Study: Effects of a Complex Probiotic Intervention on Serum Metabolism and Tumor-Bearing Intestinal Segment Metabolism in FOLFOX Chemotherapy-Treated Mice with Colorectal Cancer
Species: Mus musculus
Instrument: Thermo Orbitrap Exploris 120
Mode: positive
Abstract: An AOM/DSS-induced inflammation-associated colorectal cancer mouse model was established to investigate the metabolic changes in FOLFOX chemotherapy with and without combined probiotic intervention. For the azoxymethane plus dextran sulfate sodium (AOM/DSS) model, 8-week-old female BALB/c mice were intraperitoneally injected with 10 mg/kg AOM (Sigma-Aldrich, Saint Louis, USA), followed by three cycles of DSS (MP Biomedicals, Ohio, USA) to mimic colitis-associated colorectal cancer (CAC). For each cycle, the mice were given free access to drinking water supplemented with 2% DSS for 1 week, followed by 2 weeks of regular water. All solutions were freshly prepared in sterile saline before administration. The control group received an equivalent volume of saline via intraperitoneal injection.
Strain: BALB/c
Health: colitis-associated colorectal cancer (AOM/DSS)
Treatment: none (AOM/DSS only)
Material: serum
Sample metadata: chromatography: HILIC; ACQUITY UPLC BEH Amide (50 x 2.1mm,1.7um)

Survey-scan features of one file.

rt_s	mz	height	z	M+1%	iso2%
207	636.793	6.8e5	-	-	-
207	906.774	6.6e5	1	19	-
207	103.039	6.3e5	-	-	-
207	822.792	6.3e5	1	19	-
207	738.812	5.7e5	-	-	-
207	102.091	5.4e5	-	-	-
207	720.775	5.0e5	-	-	-
207	990.759	5.0e5	1	23	-
207	760.793	4.4e5	1	14	-
207	884.793	3.9e5	1	35	-
207	800.809	3.5e5	1	26	-
207	844.776	3.4e5	-	-	-
207	125.021	3.4e5	-	-	-
207	928.755	3.4e5	-	-	-
207	358.893	3.4e5	-	-	-
207	1052.760	3.2e5	1	24	-
207	968.777	3.1e5	1	30	-
207	1074.742	3.0e5	1	32	-
207	266.097	2.8e5	-	-	-
207	875.776	2.4e5	-	-	-
207	1136.743	2.4e5	-	-	-
207	950.740	2.4e5	-	-	-
207	917.767	2.3e5	-	-	-
207	833.785	2.3e5	-	-	-
207	769.811	2.2e5	-	-	-
207	811.800	2.1e5	-	-	-
207	853.794	1.9e5	-	-	-
207	1034.723	1.9e5	-	-	-
207	1096.722	1.9e5	-	-	-
207	959.759	1.8e5	-	-	-
207	531.825	1.7e5	-	-	-
207	1032.751	1.7e5	-	-	-
207	1001.751	1.6e5	-	-	-
207	302.974	1.6e5	-	-	-
207	882.815	1.5e5	-	-	-
207	1043.742	1.5e5	-	-	-
207	401.898	1.5e5	-	-	-
207	85.028	1.5e5	-	-	-
207	937.778	1.4e5	-	-	-
207	685.830	1.4e5	-	-	-
207	823.295	1.3e5	2	89	-
207	966.799	1.3e5	-	-	-
207	1134.763	1.3e5	-	-	-
207	1050.780	1.3e5	-	-	-
207	876.274	1.2e5	-	-	-
207	1118.703	1.2e5	-	-	-
207	398.887	1.2e5	-	-	-
207	895.784	1.1e5	-	-	-
207	396.848	1.0e5	-	-	-
207	1116.732	1.0e5	-	-	-
207	717.827	8.8e4	-	-	-
207	319.895	4.5e5	-	-	-
207	632.847	4.2e5	-	-	-
207	425.859	3.0e5	-	-	-
207	465.852	1.8e5	-	-	-
207	1158.724	1.7e5	-	-	-
207	290.884	1.7e5	-	-	-
207	356.856	1.4e5	-	-	-
207	160.133	1.0e5	-	-	-
207	1054.734	1.0e5	-	-	-
207	781.303	9.9e4	-	-	-
207	507.863	9.6e4	-	-	-
207	991.258	9.3e4	2	124	-
207	1085.732	8.9e4	-	-	-
207	907.276	8.5e4	2	143	-
207	918.266	8.2e4	-	-	-
207	438.859	7.2e4	-	-	-
207	1063.750	7.0e4	-	-	-
207	332.869	5.9e4	-	-	-
208	203.139	4.7e5	-	-	-
208	359.888	3.0e5	-	-	-
208	250.892	1.4e5	-	-	-
208	347.150	1.0e5	-	-	-
208	392.907	4.7e4	-	-	-
209	118.061	3.8e5	-	-	-
209	342.191	1.7e5	-	-	-
210	198.124	1.0e5	-	-	-
210	290.269	7.6e4	-	-	-
210	144.102	2.4e6	1	6	-
210	99.055	1.1e6	1	5	-
210	288.075	6.3e5	-	-	-
210	330.191	6.2e5	-	-	-
210	310.057	4.0e5	-	-	-
210	76.076	3.4e5	-	-	-
210	204.123	2.6e5	-	-	-
210	344.207	2.4e5	-	-	-
210	190.098	1.5e5	-	-	-
210	125.082	1.1e5	-	-	-
210	123.055	9.3e4	-	-	-
210	188.128	6.8e4	-	-	-
210	184.920	6.5e4	-	-	-
210	204.134	6.4e4	-	-	-
210	170.033	5.2e4	-	-	-
210	173.078	4.8e4	-	-	-
211	130.098	8.6e5	1	7	-
211	70.065	3.0e5	-	-	-
211	143.082	1.8e5	-	-	-
211	255.098	1.4e5	-	-	-
211	85.076	1.3e5	-	-	-
211	75.055	1.2e5	-	-	-
